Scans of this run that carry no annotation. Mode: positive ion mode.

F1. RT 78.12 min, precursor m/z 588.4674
"mass","Abund"
"142.1690","89"
"308.8566","12"
"331.2704","15"
"338.2464","26"
"385.1749","12"
"411.2372","14"
"417.2320","13"
"432.4670","26"
"445.4509","13"
"447.4662","13"
"461.1958","18"
"476.4523","31"
"528.2954","16"
"546.4891","18"
"554.5333","31"
"570.5769","86"
"571.5712","100"
"579.9359","25"

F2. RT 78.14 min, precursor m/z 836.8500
"mass","Abund"
"311.3252","9"
"353.4016","10"
"381.4706","12"
"395.4650","56"
"423.4534","83"
"437.5082","16"
"465.5424","13"
"479.4826","100"
"493.4568","20"
"535.6055","31"
"537.6156","25"
"549.5994","17"
"551.6460","20"
"563.6626","32"
"565.6038","38"
"577.5413","31"
"818.6770","27"
"820.1996","35"

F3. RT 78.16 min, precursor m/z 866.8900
"mass","Abund"
"395.3727","20"
"396.3835","40"
"397.3058","14"
"424.3668","60"
"425.4127","15"
"452.5343","58"
"479.7170","34"
"508.6164","100"
"509.5727","62"
"522.6022","15"
"523.6571","35"
"535.8464","26"
"536.6360","16"
"537.6628","41"
"578.6926","12"
"579.6293","16"
"848.7784","18"
"849.8704","22"

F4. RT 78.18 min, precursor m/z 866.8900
"mass","Abund"
"369.3488","17"
"424.4236","59"
"439.4642","16"
"451.5335","23"
"453.5064","35"
"454.4484","16"
"480.5840","53"
"481.5573","100"
"507.8163","27"
"508.6002","38"
"536.6302","27"
"537.7404","23"
"565.5144","42"
"579.6798","19"
"593.8416","22"
"607.6851","17"
"849.3395","80"
"850.0488","60"

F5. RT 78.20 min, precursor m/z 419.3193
"mass","Abund"
"106.9935","5"
"127.1055","53"
"149.0558","17"
"173.0279","6"
"217.0805","6"
"235.2489","8"
"261.1156","17"
"263.2527","5"
"275.0765","100"
"289.1112","6"
"293.1728","13"
"306.2042","7"
"307.1721","6"
"337.0016","7"
"363.0485","5"
"383.2865","6"
"391.4554","12"
"402.4166","8"

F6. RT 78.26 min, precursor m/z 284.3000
"mass","Abund"
"158.1945","10"
"200.2577","4"
"248.2714","22"
"249.2678","52"
"256.3224","11"
"266.2928","43"
"267.2829","100"

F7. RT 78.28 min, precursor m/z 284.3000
"mass","Abund"
"165.1971","3"
"184.2073","3"
"224.2134","3"
"249.2517","42"
"266.2495","39"
"267.2619","100"
"284.2999","50"

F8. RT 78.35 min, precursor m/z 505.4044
"mass","Abund"
"235.2840","7"
"255.1084","10"
"283.1318","8"
"333.3478","8"
"337.2968","7"
"376.2177","6"
"417.3102","17"
"418.1477","6"
"422.2692","5"
"446.1461","11"
"447.3577","9"
"463.2262","9"
"469.3478","6"
"478.3748","13"
"487.5117","61"
"488.3981","100"
"489.3072","10"
"497.7103","6"

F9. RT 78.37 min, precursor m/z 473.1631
"mass","Abund"
"194.9458","7"
"236.9980","100"
"279.1306","4"
"413.2607","4"
"455.3640","11"

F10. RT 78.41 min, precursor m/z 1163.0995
"mass","Abund"
"423.5093","4"
"777.8063","6"
"819.8191","3"
"862.0004","100"
"889.9055","86"
"890.9781","4"
"918.1257","10"
"1144.9520","7"

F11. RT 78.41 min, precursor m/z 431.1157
"mass","Abund"
"98.9851","100"
"208.9543","5"
"316.9274","13"
"413.0802","14"

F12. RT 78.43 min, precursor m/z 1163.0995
"mass","Abund"
"833.9240","4"
"861.9902","100"
"875.7993","5"
"889.8817","78"
"917.9226","12"
"1145.3456","4"

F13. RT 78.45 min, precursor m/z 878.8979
"mass","Abund"
"353.3799","5"
"381.4377","33"
"395.3802","16"
"409.4587","40"
"423.5127","35"
"451.3839","22"
"465.4865","29"
"479.5311","42"
"493.4749","83"
"507.5615","100"
"521.6063","28"
"535.6066","51"
"549.6068","20"
"563.7101","27"
"577.6488","12"
"579.6694","21"
"605.6610","13"
"861.8440","13"

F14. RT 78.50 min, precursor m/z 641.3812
"mass","Abund"
"194.9751","83"
"219.2036","14"
"265.2295","14"
"283.3241","9"
"311.2811","12"
"351.3054","9"
"367.4467","14"
"447.4504","24"
"477.0944","18"
"511.4697","12"
"582.7385","18"
"584.3542","17"
"585.5459","17"
"598.4451","12"
"606.4753","15"
"607.6750","16"
"623.4893","59"
"624.5638","100"

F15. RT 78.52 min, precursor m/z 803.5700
"mass","Abund"
"203.1913","8"
"204.0789","5"
"219.1393","95"
"220.1282","100"
"221.2016","29"
"425.6584","5"
"551.4208","10"
"560.8762","5"
"561.5148","6"
"709.3718","6"
"710.3855","7"
"730.4961","9"
"767.7960","8"
"768.9321","7"
"784.8761","16"
"785.9894","41"
"786.7128","49"
"787.4128","7"

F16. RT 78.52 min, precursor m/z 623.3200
"mass","Abund"
"117.0109","24"
"147.1184","5"
"165.0319","5"
"216.1488","4"
"271.2076","5"
"272.2115","5"
"273.2150","4"
"280.1185","4"
"337.1863","4"
"353.1905","5"
"361.0981","8"
"417.1617","16"
"433.1565","11"
"434.1605","23"
"435.1628","12"
"510.1855","5"
"511.1947","9"
"623.3210","100"

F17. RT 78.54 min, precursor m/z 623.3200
"mass","Abund"
"241.2922","4"
"271.2384","7"
"272.1342","6"
"273.1447","6"
"335.2297","6"
"336.2850","6"
"337.2270","7"
"361.1288","17"
"417.1859","100"
"434.2491","9"
"509.2728","4"
"510.3221","14"
"511.2417","34"
"565.5889","5"
"566.3247","19"
"567.3004","81"
"567.9479","6"
"605.6490","4"

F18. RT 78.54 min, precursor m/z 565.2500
"mass","Abund"
"95.0870","4"
"97.1019","5"
"159.0827","5"
"215.1449","9"
"223.0529","17"
"271.2076","22"
"279.1163","23"
"281.2976","38"
"282.2812","100"
"299.3080","80"
"309.3287","36"
"310.3122","95"
"327.3393","93"
"335.1797","17"
"399.0667","4"
"453.1259","18"
"509.1880","42"
"565.2524","31"

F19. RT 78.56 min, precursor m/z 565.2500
"mass","Abund"
"215.1772","6"
"241.1921","5"
"271.2069","9"
"279.0959","4"
"281.2615","72"
"282.3108","19"
"299.3329","18"
"309.2706","61"
"310.3116","10"
"327.2512","26"
"335.1735","23"
"377.1167","3"
"453.3150","6"
"509.1989","100"
"547.5430","27"
"548.4703","7"

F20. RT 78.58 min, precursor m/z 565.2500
"mass","Abund"
"215.1513","5"
"271.2970","18"
"279.1244","7"
"281.3085","85"
"282.2754","22"
"283.2853","7"
"299.2906","27"
"309.3199","91"
"310.3021","11"
"335.1959","26"
"371.1798","5"
"453.2352","10"
"507.5443","3"
"509.2196","100"
"547.6262","28"
"548.5680","5"

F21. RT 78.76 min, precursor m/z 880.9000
"mass","Abund"
"423.5071","10"
"466.5657","29"
"479.9136","16"
"481.6734","20"
"508.5414","25"
"509.5975","18"
"522.7271","9"
"535.6025","14"
"553.6343","10"
"578.4496","10"
"579.5616","100"
"600.6104","10"
"607.6569","42"
"621.8325","29"
"635.9567","17"
"698.9553","11"
"701.4321","11"
"863.6650","48"

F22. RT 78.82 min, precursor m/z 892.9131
"mass","Abund"
"395.4433","20"
"422.8448","3"
"423.5159","39"
"479.5341","40"
"493.5355","7"
"507.6534","100"
"521.5367","4"
"535.5966","52"
"563.7952","18"
"593.4697","6"
"674.5854","8"
"761.8846","4"
"875.3560","11"
"876.1555","10"

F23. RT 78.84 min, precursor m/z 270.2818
"mass","Abund"
"158.1588","100"
"159.0594","5"
"196.2400","6"
"210.1734","10"
"227.1512","3"
"234.2979","7"
"252.3188","38"

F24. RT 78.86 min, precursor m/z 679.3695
"mass","Abund"
"255.2388","12"
"269.3024","9"
"451.4694","25"
"514.0753","14"
"522.6790","12"
"525.6920","7"
"533.4435","10"
"561.4187","7"
"568.0035","9"
"579.3134","14"
"583.2769","8"
"601.6605","11"
"623.4525","39"
"637.6378","21"
"645.5687","29"
"661.4546","100"
"662.5654","65"
"670.2891","14"

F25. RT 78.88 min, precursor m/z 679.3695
"mass","Abund"
"161.1165","10"
"177.0086","13"
"305.2169","12"
"309.2756","10"
"336.3332","11"
"359.2024","12"
"403.3286","14"
"469.5385","19"
"491.3797","19"
"494.7643","11"
"507.6170","15"
"559.4611","15"
"613.7716","13"
"619.7375","12"
"623.4236","15"
"661.5820","100"
"662.5672","66"
"669.2925","12"

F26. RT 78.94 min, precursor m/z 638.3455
"mass","Abund"
"337.0254","4"
"393.0898","8"
"394.0929","8"
"525.1835","8"
"526.1876","25"
"581.2470","14"
"582.2504","100"

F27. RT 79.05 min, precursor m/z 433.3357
"mass","Abund"
"96.9943","5"
"98.9851","85"
"134.9751","5"
"144.9621","5"
"147.1170","10"
"149.0245","100"
"208.9551","11"
"210.9524","16"
"244.9989","22"
"321.0345","7"
"377.0942","14"
"411.2559","4"

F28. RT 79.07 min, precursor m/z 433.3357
"mass","Abund"
"85.1033","45"
"127.1280","53"
"141.1095","59"
"149.0522","38"
"208.9963","4"
"275.0692","96"
"279.1541","7"
"289.1380","100"
"293.1995","21"
"307.2496","25"
"319.0072","8"
"320.9663","48"
"322.0905","5"
"322.9214","33"
"374.2413","4"
"377.2212","30"
"415.3236","19"
"416.3286","13"

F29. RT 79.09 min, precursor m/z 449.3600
"mass","Abund"
"85.0838","38"
"100.1374","6"
"141.1364","66"
"142.1454","76"
"279.1881","5"
"289.1941","53"
"290.1717","75"
"291.1981","100"
"294.3387","7"
"305.3582","5"
"307.3380","5"
"308.1655","44"
"309.2877","30"
"389.3013","16"
"415.4575","6"
"431.3710","44"
"432.3173","14"
"433.2240","5"

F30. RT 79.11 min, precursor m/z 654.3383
"mass","Abund"
"598.5476","5"
"599.2985","3"
"636.7582","17"
"637.4141","100"
"638.2261","4"

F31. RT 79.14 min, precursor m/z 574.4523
"mass","Abund"
"128.1228","89"
"257.2926","13"
"293.2042","32"
"295.0054","11"
"311.2513","9"
"316.2925","9"
"414.3528","10"
"441.3965","20"
"445.8977","18"
"447.5258","36"
"477.7753","23"
"514.2805","44"
"515.2937","10"
"517.3958","15"
"533.3859","9"
"539.6413","24"
"556.5876","100"
"557.5979","71"

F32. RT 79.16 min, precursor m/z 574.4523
"mass","Abund"
"128.0998","37"
"171.1361","10"
"195.0248","15"
"310.3269","12"
"313.3337","11"
"355.4211","11"
"414.4358","10"
"433.7454","24"
"446.7282","27"
"447.4225","54"
"486.3406","15"
"513.7126","30"
"514.7549","33"
"516.3187","20"
"524.7614","17"
"544.2841","11"
"556.5180","68"
"557.5262","100"

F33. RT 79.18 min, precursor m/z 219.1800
"mass","Abund"
"69.0859","7"
"89.0675","8"
"107.0327","4"
"135.0865","13"
"141.0368","100"
"145.1441","8"
"149.0929","21"
"158.1047","7"
"159.9626","3"
"160.9532","8"
"163.1868","6"
"173.1591","11"
"188.9893","5"
"201.1319","56"

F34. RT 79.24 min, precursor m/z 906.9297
"mass","Abund"
"229.1074","11"
"238.2980","29"
"309.1917","32"
"341.1130","34"
"355.1821","23"
"412.2375","17"
"429.3637","24"
"430.1740","25"
"447.7809","100"
"503.4428","17"
"531.4321","13"
"563.8708","21"
"605.7404","60"
"633.3951","30"
"650.5247","56"
"880.5195","10"

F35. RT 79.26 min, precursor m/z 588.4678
"mass","Abund"
"123.0618","22"
"154.0620","13"
"161.1766","13"
"289.3471","16"
"370.2383","20"
"414.3268","14"
"415.2077","23"
"458.4311","13"
"498.5244","25"
"528.4633","19"
"529.1252","29"
"533.3040","15"
"546.3813","13"
"552.5934","22"
"553.3254","18"
"570.4335","100"
"571.4967","79"
"579.0161","15"

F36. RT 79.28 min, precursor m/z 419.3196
"mass","Abund"
"113.1519","5"
"127.1269","100"
"141.0332","14"
"149.0264","28"
"182.1141","6"
"209.2413","5"
"219.2203","5"
"261.1403","19"
"275.1905","86"
"289.1819","14"
"293.1628","17"
"329.1741","4"
"361.3664","12"
"363.2625","18"
"383.2673","10"
"391.2063","6"
"401.2859","32"
"402.4492","20"

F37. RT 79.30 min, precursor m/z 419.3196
"mass","Abund"
"99.1065","5"
"140.9161","11"
"149.0307","46"
"167.1929","11"
"247.1053","7"
"261.1986","15"
"275.1195","100"
"279.2617","13"
"293.1180","38"
"307.2027","7"
"345.2430","5"
"361.0984","5"
"362.3499","5"
"363.2219","17"
"377.2850","6"
"384.2671","13"
"389.2733","5"
"401.1948","61"

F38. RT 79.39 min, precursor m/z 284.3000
"mass","Abund"
"100.1174","3"
"163.1947","4"
"169.9774","5"
"214.2704","3"
"247.2065","9"
"248.2212","22"
"249.2297","61"
"256.2858","10"
"266.2603","48"
"267.2331","100"
"284.2996","49"

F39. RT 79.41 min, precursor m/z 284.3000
"mass","Abund"
"158.2051","8"
"170.1811","4"
"199.2328","3"
"200.2487","4"
"214.2615","3"
"228.2648","4"
"247.2599","5"
"248.2752","25"
"249.2508","59"
"267.2647","100"
"284.3032","58"

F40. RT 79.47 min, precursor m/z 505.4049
"mass","Abund"
"253.1145","5"
"281.1281","9"
"299.2175","3"
"305.1104","3"
"447.3168","4"
"469.5310","4"
"470.3154","7"
"474.3731","4"
"477.1942","4"
"478.3285","11"
"487.3844","30"
"488.3266","100"
"489.1472","4"

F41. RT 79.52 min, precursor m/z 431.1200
"mass","Abund"
"98.9851","100"
"125.8739","3"
"208.9547","38"
"210.9516","18"
"303.1628","3"
"314.2184","3"
"316.9296","12"
"320.9225","5"
"361.0306","7"
"400.2084","4"
"413.0797","28"

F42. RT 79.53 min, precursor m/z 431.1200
"mass","Abund"
"208.9953","9"
"237.0632","36"
"301.2631","3"
"318.8849","30"
"320.9664","100"
"335.2667","5"
"343.0253","22"
"371.0790","5"
"375.1926","43"
"395.4674","5"
"396.3526","3"
"412.4814","7"
"413.1653","40"
"414.3110","13"

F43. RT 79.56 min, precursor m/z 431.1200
"mass","Abund"
"208.9785","8"
"210.9782","8"
"237.0466","10"
"318.9055","48"
"320.8924","100"
"321.9279","4"
"343.1166","6"
"375.2911","9"
"413.1049","15"
"414.1612","4"

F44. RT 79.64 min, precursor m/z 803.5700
"mass","Abund"
"204.1219","4"
"219.2090","100"
"220.2217","91"
"365.7540","6"
"504.5044","5"
"549.3571","5"
"560.4685","7"
"562.4253","5"
"709.1221","8"
"710.5417","11"
"729.5918","7"
"730.5897","10"
"745.9398","5"
"768.5862","9"
"769.5974","6"
"785.1021","13"
"785.8348","16"
"786.6680","27"

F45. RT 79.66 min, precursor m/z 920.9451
"mass","Abund"
"269.1529","41"
"423.3260","64"
"479.4703","21"
"507.8542","57"
"530.9755","57"
"599.3501","33"
"634.7195","40"
"653.6014","52"
"665.6042","33"
"669.5430","66"
"674.6964","33"
"689.7631","44"
"850.5240","34"
"858.6549","38"
"885.0228","39"
"887.3562","34"
"902.7244","70"
"903.8094","100"

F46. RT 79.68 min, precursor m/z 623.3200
"mass","Abund"
"241.2253","4"
"243.1507","5"
"271.2730","5"
"272.2419","4"
"273.3023","4"
"335.2860","7"
"336.2236","6"
"337.1277","9"
"361.1042","15"
"417.1486","100"
"429.1132","6"
"433.1846","7"
"434.2591","11"
"510.2318","19"
"511.3291","31"
"566.3793","21"
"567.2778","98"
"605.4547","10"

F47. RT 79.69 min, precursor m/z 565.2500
"mass","Abund"
"95.0863","7"
"111.9074","3"
"215.1445","17"
"223.0538","21"
"271.2083","16"
"279.1159","16"
"281.2982","20"
"282.2811","100"
"299.3080","30"
"309.3289","19"
"310.3128","96"
"327.3396","25"
"335.1790","8"
"371.8536","4"
"377.0942","9"
"453.1280","10"
"509.1907","19"
"565.2493","13"

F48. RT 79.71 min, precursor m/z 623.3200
"mass","Abund"
"242.1874","5"
"271.1938","7"
"272.2277","5"
"273.1496","5"
"335.1966","8"
"336.2088","8"
"337.2814","6"
"361.1032","13"
"417.1512","87"
"433.1567","6"
"434.2050","8"
"435.1722","5"
"510.1359","19"
"511.2421","33"
"565.3141","4"
"566.3691","30"
"567.2557","100"
"605.6188","6"

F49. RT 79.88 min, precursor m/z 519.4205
"mass","Abund"
"139.1318","8"
"195.0511","10"
"205.1343","12"
"206.1221","9"
"241.1808","7"
"264.2430","6"
"281.2092","5"
"283.2403","17"
"311.2351","12"
"381.0378","12"
"438.3623","8"
"445.4160","8"
"460.4300","6"
"477.4323","9"
"483.5288","7"
"501.4002","100"
"502.4219","29"
"503.3481","30"

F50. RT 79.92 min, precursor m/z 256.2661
"mass","Abund"
"112.1241","5"
"116.1019","14"
"142.1300","14"
"151.0891","9"
"172.1335","12"
"179.1831","5"
"180.0764","26"
"196.0969","28"
"197.1335","4"
"202.2423","6"
"210.1820","6"
"211.2561","16"
"213.0798","5"
"214.1721","17"
"223.2485","5"
"238.1361","100"
"239.1557","69"
"240.0725","4"

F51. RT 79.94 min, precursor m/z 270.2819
"mass","Abund"
"140.1817","3"
"158.1248","100"
"158.8711","3"
"196.1999","4"
"210.1588","4"
"235.2509","3"
"242.1156","5"
"252.2594","16"
"253.2203","28"

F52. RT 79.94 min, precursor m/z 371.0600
"mass","Abund"
"116.9689","13"
"195.0376","100"
"268.9519","8"
"310.9991","11"
"329.0097","14"
"353.0463","4"
"371.0570","8"

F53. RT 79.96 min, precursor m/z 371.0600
"mass","Abund"
"129.0854","9"
"147.0546","10"
"194.9938","23"
"241.0844","10"
"259.1352","30"
"269.0605","3"
"294.9601","12"
"310.9928","10"
"328.9779","100"
"352.9759","23"
"355.0863","32"

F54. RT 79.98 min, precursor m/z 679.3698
"mass","Abund"
"387.1036","12"
"467.4722","20"
"483.4062","9"
"504.4894","13"
"505.1823","13"
"543.4392","10"
"583.6105","9"
"591.5582","17"
"607.4849","10"
"618.8036","18"
"643.5793","18"
"645.8217","12"
"650.5076","10"
"652.2617","10"
"661.0586","13"
"661.8500","60"
"662.6205","100"
"663.8544","10"

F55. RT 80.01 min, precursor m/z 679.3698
"mass","Abund"
"341.1499","13"
"373.3641","8"
"381.3376","9"
"405.2260","9"
"409.3698","9"
"437.2436","13"
"495.4835","7"
"529.4500","7"
"556.4408","10"
"585.4514","6"
"605.6830","7"
"623.4356","9"
"636.7863","8"
"643.6401","6"
"651.4933","10"
"661.3718","100"
"662.6330","76"
"673.1522","6"

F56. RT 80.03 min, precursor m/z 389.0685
"mass","Abund"
"110.9960","5"
"215.1145","9"
"259.2895","6"
"263.2959","8"
"265.1805","10"
"277.1228","14"
"291.0172","14"
"329.1366","9"
"331.2633","11"
"332.1780","11"
"333.1855","6"
"342.3514","9"
"346.0402","12"
"347.2726","12"
"371.1165","100"
"372.2921","49"
"379.7936","9"
"380.6978","11"

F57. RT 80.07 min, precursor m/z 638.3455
"mass","Abund"
"337.0270","4"
"393.0891","9"
"394.0936","7"
"470.1234","3"
"525.1843","9"
"526.1882","28"
"581.2476","13"
"582.2509","100"

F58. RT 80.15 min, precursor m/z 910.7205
"mass","Abund"
"263.3251","20"
"579.8228","16"
"581.5959","21"
"608.6091","16"
"615.5051","51"
"635.8297","14"
"637.4134","22"
"639.6630","20"
"654.9647","17"
"682.3909","62"
"724.0195","29"
"826.5659","11"
"847.6797","20"
"848.6807","67"
"864.7699","27"
"865.4580","19"
"882.6522","11"
"893.0868","100"

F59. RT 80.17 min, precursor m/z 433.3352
"mass","Abund"
"98.9851","58"
"147.1179","5"
"148.1030","4"
"149.0246","100"
"149.8703","4"
"199.2024","4"
"208.9562","9"
"210.9516","10"
"244.9998","19"
"321.0297","6"
"377.0950","15"
"415.0986","5"

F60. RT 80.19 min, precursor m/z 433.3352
"mass","Abund"
"127.1035","49"
"141.1183","72"
"149.0707","22"
"211.1280","5"
"273.8304","4"
"275.0997","100"
"275.7649","5"
"288.2368","11"
"289.2504","97"
"293.2069","26"
"307.2859","30"
"320.9500","53"
"322.9536","32"
"373.2115","4"
"377.1754","29"
"387.2794","5"
"415.3433","30"
"416.3522","23"

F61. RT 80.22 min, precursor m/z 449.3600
"mass","Abund"
"85.1194","39"
"86.1096","24"
"141.1216","98"
"142.0649","87"
"143.1148","14"
"257.1530","7"
"289.1290","51"
"290.2497","100"
"291.2304","92"
"307.1587","9"
"308.2971","41"
"309.2322","59"
"389.2824","12"
"391.2946","7"
"413.2061","10"
"420.4321","9"
"431.3548","38"
"432.2300","27"

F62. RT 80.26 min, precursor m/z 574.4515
"mass","Abund"
"128.0833","40"
"272.1242","11"
"293.1420","12"
"319.2540","9"
"400.9742","15"
"404.4327","11"
"426.4247","12"
"445.3040","12"
"461.5239","11"
"481.4616","11"
"514.5153","16"
"515.3324","13"
"519.3495","17"
"538.6340","46"
"539.5208","11"
"555.2687","10"
"556.4515","100"
"557.5730","80"

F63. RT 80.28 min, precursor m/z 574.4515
"mass","Abund"
"128.1442","69"
"286.0435","23"
"292.1031","30"
"292.9614","37"
"294.2672","26"
"311.1477","28"
"335.0764","44"
"434.2320","23"
"447.3619","52"
"465.2579","37"
"500.5197","27"
"514.3423","42"
"521.1916","32"
"529.4260","35"
"544.3365","29"
"556.3446","90"
"557.3847","100"
"558.1509","25"

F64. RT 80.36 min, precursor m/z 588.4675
"mass","Abund"
"142.1296","59"
"198.0697","29"
"252.2748","26"
"303.0834","13"
"333.1989","14"
"344.2691","13"
"353.1521","16"
"457.3242","13"
"475.4815","33"
"526.5986","15"
"528.3605","35"
"529.4250","23"
"533.6727","19"
"542.2883","17"
"546.4135","15"
"552.5161","13"
"570.5042","100"
"571.4464","62"

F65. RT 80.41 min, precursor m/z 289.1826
"mass","Abund"
"96.0337","6"
"98.9858","13"
"102.9272","5"
"106.0872","17"
"116.9099","20"
"121.0296","17"
"143.0058","6"
"144.9417","16"
"172.9731","77"
"173.9746","9"
"174.9160","100"
"174.9738","7"
"175.9306","12"
"205.2021","7"

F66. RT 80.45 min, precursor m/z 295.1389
"mass","Abund"
"141.1073","5"
"167.1542","4"
"173.1468","8"
"185.1314","8"
"217.1139","6"
"221.2425","7"
"235.1492","26"
"237.1775","15"
"238.1754","6"
"239.1664","7"
"249.2925","9"
"251.2066","8"
"253.2944","6"
"259.2278","10"
"268.0883","5"
"277.1892","100"
"278.0826","13"
"279.2759","5"

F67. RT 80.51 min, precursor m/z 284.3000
"mass","Abund"
"116.1496","4"
"158.1423","11"
"172.1842","4"
"185.1196","4"
"214.1808","4"
"247.1826","4"
"248.2239","26"
"249.2263","50"
"256.2287","11"
"266.1967","51"
"267.2260","100"

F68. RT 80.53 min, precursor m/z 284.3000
"mass","Abund"
"128.0906","4"
"144.1359","3"
"150.1926","4"
"157.1962","4"
"158.1746","13"
"186.2145","5"
"200.2449","3"
"214.2374","3"
"249.2513","49"
"256.2990","8"
"266.3021","41"
"267.2329","100"

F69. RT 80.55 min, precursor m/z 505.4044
"mass","Abund"
"179.0848","4"
"249.2819","3"
"255.2014","4"
"283.1598","4"
"331.3789","4"
"354.2639","3"
"393.1897","4"
"433.9317","11"
"446.1323","6"
"447.4825","5"
"448.9252","3"
"469.3827","6"
"478.2971","15"
"487.5134","29"
"488.3147","100"
"489.0019","3"
"497.5183","4"

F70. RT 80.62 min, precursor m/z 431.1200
"mass","Abund"
"98.9850","100"
"208.9545","33"
"210.9516","16"
"237.0834","3"
"316.9294","10"
"320.9215","6"
"361.0296","9"
"413.0807","17"

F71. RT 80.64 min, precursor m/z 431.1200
"mass","Abund"
"208.8772","14"
"210.8258","4"
"237.0537","28"
"318.9617","47"
"320.8118","100"
"343.0683","7"
"375.2555","16"
"413.0839","20"
"414.0632","8"

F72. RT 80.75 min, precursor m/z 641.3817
"mass","Abund"
"181.1326","6"
"195.0738","100"
"225.0833","7"
"267.2686","13"
"312.9901","14"
"340.2354","14"
"368.3646","7"
"405.3528","10"
"458.8452","9"
"528.6826","10"
"545.8204","10"
"557.8412","22"
"584.3466","7"
"585.2776","43"
"605.7964","7"
"623.3825","44"
"624.4838","63"
"627.3670","8"

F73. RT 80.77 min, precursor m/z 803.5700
"mass","Abund"
"204.1796","5"
"219.2348","100"
"220.2048","39"
"309.2667","7"
"355.0228","6"
"506.3036","6"
"550.6131","4"
"561.5011","5"
"562.4889","5"
"649.9364","4"
"709.3521","13"
"710.4355","4"
"730.1021","22"
"747.8909","6"
"762.2168","4"
"785.2488","9"
"785.8635","28"
"786.7184","56"

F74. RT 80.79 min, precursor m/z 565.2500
"mass","Abund"
"215.1527","4"
"241.1415","4"
"271.2286","17"
"279.1865","8"
"281.2480","36"
"282.2937","15"
"299.3161","11"
"309.3315","57"
"310.3163","10"
"327.3018","18"
"335.1344","21"
"370.9527","12"
"453.1509","7"
"505.3674","4"
"509.1920","100"
"547.5919","25"
"548.4502","13"
"556.9575","4"

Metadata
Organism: Mus musculus
Mass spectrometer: LTQ Orbitrap Velos
Preparation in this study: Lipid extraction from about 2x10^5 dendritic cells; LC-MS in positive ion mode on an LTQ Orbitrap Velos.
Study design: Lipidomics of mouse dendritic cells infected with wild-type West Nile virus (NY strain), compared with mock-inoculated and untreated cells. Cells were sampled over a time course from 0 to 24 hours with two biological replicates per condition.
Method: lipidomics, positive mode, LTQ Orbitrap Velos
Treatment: untreated
Time: 0 h
Material: dendritic cells
Data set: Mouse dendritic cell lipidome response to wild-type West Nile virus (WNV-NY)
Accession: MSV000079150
